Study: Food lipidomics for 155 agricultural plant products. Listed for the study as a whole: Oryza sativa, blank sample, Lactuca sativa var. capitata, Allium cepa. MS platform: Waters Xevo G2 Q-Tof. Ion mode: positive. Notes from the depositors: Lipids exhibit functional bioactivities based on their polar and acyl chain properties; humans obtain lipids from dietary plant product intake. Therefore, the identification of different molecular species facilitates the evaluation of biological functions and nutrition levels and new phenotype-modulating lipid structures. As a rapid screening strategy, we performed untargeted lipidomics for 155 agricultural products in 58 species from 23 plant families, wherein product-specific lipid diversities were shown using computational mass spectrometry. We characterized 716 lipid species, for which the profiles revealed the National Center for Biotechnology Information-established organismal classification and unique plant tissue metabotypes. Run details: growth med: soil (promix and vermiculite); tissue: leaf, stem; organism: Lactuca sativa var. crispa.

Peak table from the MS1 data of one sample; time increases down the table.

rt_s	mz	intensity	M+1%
547	995.855	3.6e2	53
547	129.105	2.8e2	-
548	1358.376	8.0e2	-
548	1397.408	7.0e2	-
548	662.662	6.9e2	-
548	695.461	6.1e2	35
548	872.563	5.1e2	-
548	903.830	4.8e2	-
549	956.858	9.2e2	-
549	536.440	8.9e2	-
549	969.869	5.6e2	-
549	1397.382	5.6e2	-
549	715.522	4.2e2	-
549	167.036	3.8e2	-
549	649.678	3.2e2	-
550	392.288	5.5e2	-
550	693.608	3.2e2	-
550	1069.722	2.9e2	84
550	149.924	7.2e2	-
550	169.133	6.0e2	-
550	397.391	3.5e2	-
551	854.796	1.1e3	67
551	832.732	9.7e2	-
551	850.743	8.2e2	-
551	890.791	5.2e2	43
551	1067.768	4.4e2	-
551	891.818	3.1e2	-
551	1021.887	5.3e2	-
551	719.456	4.0e2	-
551	279.229	3.1e2	-
552	1020.904	1.2e3	-
552	1019.887	6.4e2	-
552	190.957	5.0e2	-
552	998.796	3.4e2	-
552	677.634	6.0e2	-
552	893.533	5.1e2	-
552	429.373	4.8e2	-
552	853.803	4.8e2	-
552	967.834	2.9e2	-
553	1020.872	1.1e3	-
553	740.693	5.0e2	-
553	697.466	4.9e2	-
554	747.615	1.3e3	57
554	997.796	6.5e2	-
554	721.741	6.5e2	41
554	696.660	4.1e2	-
554	1021.845	3.6e2	-
554	785.532	2.8e2	-
554	706.644	1.4e3	70
554	747.606	1.3e3	58
554	1081.718	1.0e3	40
554	998.812	5.7e2	-
554	1036.905	4.6e2	-
554	997.778	4.2e2	-
554	636.667	3.3e2	-
554	1108.932	3.2e2	-
555	689.619	6.2e2	-
555	689.492	4.1e2	-
555	719.471	3.3e2	-
556	1050.910	7.0e2	-
556	715.505	6.9e2	-
556	1021.900	6.1e2	-
556	111.091	3.8e2	-
556	878.820	1.3e3	-
556	1022.888	6.0e2	-
556	1019.851	4.9e2	-
556	1083.703	4.6e2	-
556	983.884	4.5e2	-
556	1123.951	3.4e2	-
556	747.565	3.3e2	-
557	716.519	6.5e2	-
557	1526.394	4.9e2	-
557	853.696	4.6e2	-
557	888.771	3.9e2	67
557	537.436	3.8e2	-
557	889.762	3.2e2	-
557	782.574	2.9e2	-
558	712.488	9.9e2	-
558	190.956	5.6e2	-
558	957.842	4.7e2	-
558	575.502	4.7e2	-
558	638.674	4.5e2	-
558	1525.362	4.2e2	-
558	537.445	4.0e2	-
558	610.643	3.8e2	-
558	834.720	3.5e2	-
558	639.682	3.4e2	-
558	1050.990	2.9e2	-
559	677.620	1.3e3	48
559	848.733	5.9e2	-
559	876.747	4.6e2	-
560	872.575	7.9e2	-
560	688.494	7.8e2	47
560	969.854	6.2e2	-
560	279.161	3.3e2	-
561	942.837	6.9e2	-
561	183.146	4.0e2	-
561	167.037	2.9e2	-
562	1359.266	1.6e3	78
562	968.864	8.9e2	-
562	692.496	6.4e2	-
562	713.488	5.8e2	-
562	907.814	3.5e2	-
563	714.503	1.5e3	-
563	736.688	1.3e3	-
563	536.449	5.2e2	-
563	562.532	3.6e2	-
563	850.598	3.2e2	-
563	895.540	2.9e2	-
564	545.517	1.1e3	-
564	716.526	5.8e2	-
564	699.598	4.6e2	-
564	882.810	4.6e2	-
564	945.857	3.3e2	-
564	906.829	9.8e2	-
564	697.477	6.4e2	-
564	1376.212	6.0e2	35
564	708.668	5.3e2	-
564	688.475	4.8e2	52
564	1351.369	4.6e2	-
564	696.470	3.0e2	-
564	1348.253	3.0e2	-
565	737.708	6.3e2	-
565	820.783	6.0e2	-
565	692.528	3.9e2	-
566	905.849	1.3e3	-
566	871.555	7.9e2	-
566	830.697	4.7e2	-
566	782.567	4.3e2	-
566	171.150	3.4e2	-
566	784.544	3.3e2	-
566	871.570	1.4e3	-
566	111.092	5.6e2	-
566	866.812	4.0e2	-
566	893.539	3.5e2	-
566	369.356	3.2e2	-
566	819.773	1.4e3	-
566	931.871	6.9e2	-
566	873.605	5.9e2	-
566	723.670	4.1e2	-
566	128.111	3.1e2	-
567	645.650	1.3e3	-
567	425.796	4.0e2	-
567	391.284	1.4e3	-
567	1007.893	7.5e2	-
567	673.481	3.5e2	-
567	990.917	3.5e2	-
567	1353.361	2.8e2	-
568	716.505	6.7e2	-
568	906.847	6.4e2	-
568	695.451	6.0e2	-
568	737.697	4.8e2	-
568	279.161	4.1e2	-
568	241.201	3.5e2	-
568	990.955	3.4e2	-
568	139.121	3.0e2	-
568	980.865	1.4e3	72
568	170.133	7.2e2	-
568	704.725	3.2e2	-
568	149.932	1.0e3	-
568	894.550	6.2e2	-
568	758.583	4.0e2	-
569	714.511	1.2e3	-
569	831.817	3.7e2	-
569	111.090	3.5e2	-
569	892.819	3.1e2	-
569	715.501	6.7e2	-
569	129.104	4.1e2	-
570	909.640	5.9e2	-
571	147.932	1.1e3	-
571	719.450	5.2e2	-
571	832.815	4.9e2	-
571	968.856	1.1e3	50
571	125.108	4.8e2	-
571	907.634	4.6e2	-
571	749.782	4.5e2	-
571	819.747	4.0e2	-
571	823.721	3.7e2	39
571	934.852	3.5e2	-
572	860.813	1.2e3	37
572	909.654	7.5e2	-
572	695.463	5.2e2	-
572	1471.438	4.5e2	60
572	693.461	3.4e2	-
572	856.789	3.4e2	-
572	847.823	3.1e2	-
572	1473.388	2.8e2	-
572	872.576	6.2e2	-
572	857.819	4.4e2	-
572	425.787	4.0e2	-
572	769.739	3.9e2	-
572	909.609	3.4e2	-
572	563.547	2.9e2	-
572	183.149	2.8e2	-
573	410.384	3.2e2	-
573	1465.419	1.4e3	-
573	409.378	6.1e2	-
573	688.486	4.6e2	-
574	782.573	4.1e2	-
574	873.571	3.4e2	-
